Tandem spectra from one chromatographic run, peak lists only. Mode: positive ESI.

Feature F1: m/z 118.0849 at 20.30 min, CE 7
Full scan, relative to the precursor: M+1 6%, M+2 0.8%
mz           Abundance %
118.0848     100
118.0389     1

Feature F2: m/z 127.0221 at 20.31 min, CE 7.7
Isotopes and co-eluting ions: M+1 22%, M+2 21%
mz           Abundance %
107.0424     100
127.0231     94
124.0365     88
108.9580     62
109.0236     19
107.0648     12

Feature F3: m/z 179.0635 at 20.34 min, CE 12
mz           Abundance %
121.0218     100
123.0167     10
179.0642     9
132.0987     7
118.9830     7
119.9878     7
138.9610     7
161.0528     6
161.0934     5
161.0650     5

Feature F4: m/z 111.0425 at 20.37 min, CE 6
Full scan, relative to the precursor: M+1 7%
mz           Abundance %
111.0423     100
111.0778     9
110.0526     2
110.9703     1

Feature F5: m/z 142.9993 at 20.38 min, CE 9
mz           Abundance %
102.1288     100
103.9565     62
100.9846     61
102.9681     52

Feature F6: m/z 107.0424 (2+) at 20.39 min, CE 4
mz           Abundance %
109.0741     100
111.0436     97
109.3148     48

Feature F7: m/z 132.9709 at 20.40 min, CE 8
mz           Abundance %
115.0043     100
117.0454     79
105.0245     49
104.0381     36
116.9931     30
114.9417     29
102.9329     28
115.9539     22
107.0489     9
114.9815     8

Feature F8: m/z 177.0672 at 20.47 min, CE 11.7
mz           Abundance %
119.0262     100
101.0162     40
121.0222     37
118.9861     15
141.0474     8
119.9847     8
120.0301     6
102.0150     6
117.9907     5
177.0635     5

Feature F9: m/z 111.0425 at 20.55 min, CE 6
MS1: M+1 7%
mz           Abundance %
111.0426     100
111.0789     5

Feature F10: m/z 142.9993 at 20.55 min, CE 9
mz           Abundance %
126.9446     100
124.0702     63
114.9454     57
125.0451     26
126.9764     7

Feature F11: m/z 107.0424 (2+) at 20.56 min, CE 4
mz           Abundance %
109.0594     100
109.0749     90
111.0521     16

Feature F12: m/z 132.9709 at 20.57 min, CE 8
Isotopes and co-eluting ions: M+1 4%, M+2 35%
mz           Abundance %
132.9713     100
103.9530     91
105.0423     39
114.0257     35

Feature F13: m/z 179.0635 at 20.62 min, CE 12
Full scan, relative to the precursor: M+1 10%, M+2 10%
mz           Abundance %
121.0220     100
119.9869     11
123.0190     9
103.0111     8
122.0234     7
179.0595     7
162.0514     6
120.9805     6
142.0413     6
119.0266     5

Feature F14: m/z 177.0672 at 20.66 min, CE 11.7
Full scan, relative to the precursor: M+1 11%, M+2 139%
mz           Abundance %
119.0259     100
121.0223     54
101.0163     40
118.9894     19
142.0445     18
117.9927     17
114.9830     13
160.0513     11
119.9855     8
113.9612     7

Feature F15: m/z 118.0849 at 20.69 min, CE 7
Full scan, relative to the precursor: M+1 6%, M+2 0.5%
mz           Abundance %
118.0849     100
101.0162     3

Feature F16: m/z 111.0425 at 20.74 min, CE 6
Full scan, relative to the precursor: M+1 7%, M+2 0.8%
mz           Abundance %
111.0423     100
111.0777     18

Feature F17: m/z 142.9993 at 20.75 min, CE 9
mz           Abundance %
115.0848     100
100.9320     99
111.0449     93
127.0235     83
112.9651     60
124.0347     23

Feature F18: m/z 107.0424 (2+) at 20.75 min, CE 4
mz           Abundance %
107.0451     100
109.0750     53
116.0048     14
110.0457     12
109.0980     12

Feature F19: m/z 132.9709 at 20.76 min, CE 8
mz           Abundance %
107.0651     100
132.9715     84
114.0138     27
117.0835     10

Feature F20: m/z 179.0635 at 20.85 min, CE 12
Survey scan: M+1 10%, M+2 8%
mz           Abundance %
121.0217     100
103.0109     19
142.0413     9
162.0475     7
101.0161     6
102.0140     6
119.9866     5
118.9859     5
124.0484     4
142.9716     4

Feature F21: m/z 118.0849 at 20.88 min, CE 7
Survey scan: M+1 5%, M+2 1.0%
mz           Abundance %
118.0847     100
118.0619     1

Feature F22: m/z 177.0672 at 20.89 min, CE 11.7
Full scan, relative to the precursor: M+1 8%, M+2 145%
mz           Abundance %
119.0264     100
101.0168     79
121.0222     30
118.9911     25
114.9825     15
117.9899     8
177.0657     8
141.0498     5
142.0449     5
132.1011     5

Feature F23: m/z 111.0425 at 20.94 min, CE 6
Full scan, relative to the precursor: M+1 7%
mz           Abundance %
111.0427     100
111.0796     16
110.0550     1

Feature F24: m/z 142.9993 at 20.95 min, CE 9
mz           Abundance %
125.0210     100
128.0263     83
126.0949     64
124.0446     33
112.0429     20
141.0706     18
109.9600     16
127.0237     14
103.0494     7

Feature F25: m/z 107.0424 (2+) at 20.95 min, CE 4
mz           Abundance %
109.0708     100
107.0459     99

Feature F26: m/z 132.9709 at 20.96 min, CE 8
mz           Abundance %
119.0322     100
116.9605     51

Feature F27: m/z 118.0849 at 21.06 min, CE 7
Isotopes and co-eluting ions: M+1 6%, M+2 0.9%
mz           Abundance %
118.0847     100
118.1206     2
116.9932     2

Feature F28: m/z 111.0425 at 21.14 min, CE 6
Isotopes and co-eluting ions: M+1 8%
mz           Abundance %
111.0425     100
111.0775     7
110.9739     2
110.8456     1

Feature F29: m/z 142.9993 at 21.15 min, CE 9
mz           Abundance %
124.9712     100
101.0391     99

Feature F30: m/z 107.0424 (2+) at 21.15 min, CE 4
mz           Abundance %
115.0030     100
109.0260     87
109.0984     45
109.0816     43
111.0436     32
105.0673     29

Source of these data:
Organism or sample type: Homo sapiens
Mass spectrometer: Agilent 6550 QTOF
Method: RPLC positive mode
Material: follicular fluid
Run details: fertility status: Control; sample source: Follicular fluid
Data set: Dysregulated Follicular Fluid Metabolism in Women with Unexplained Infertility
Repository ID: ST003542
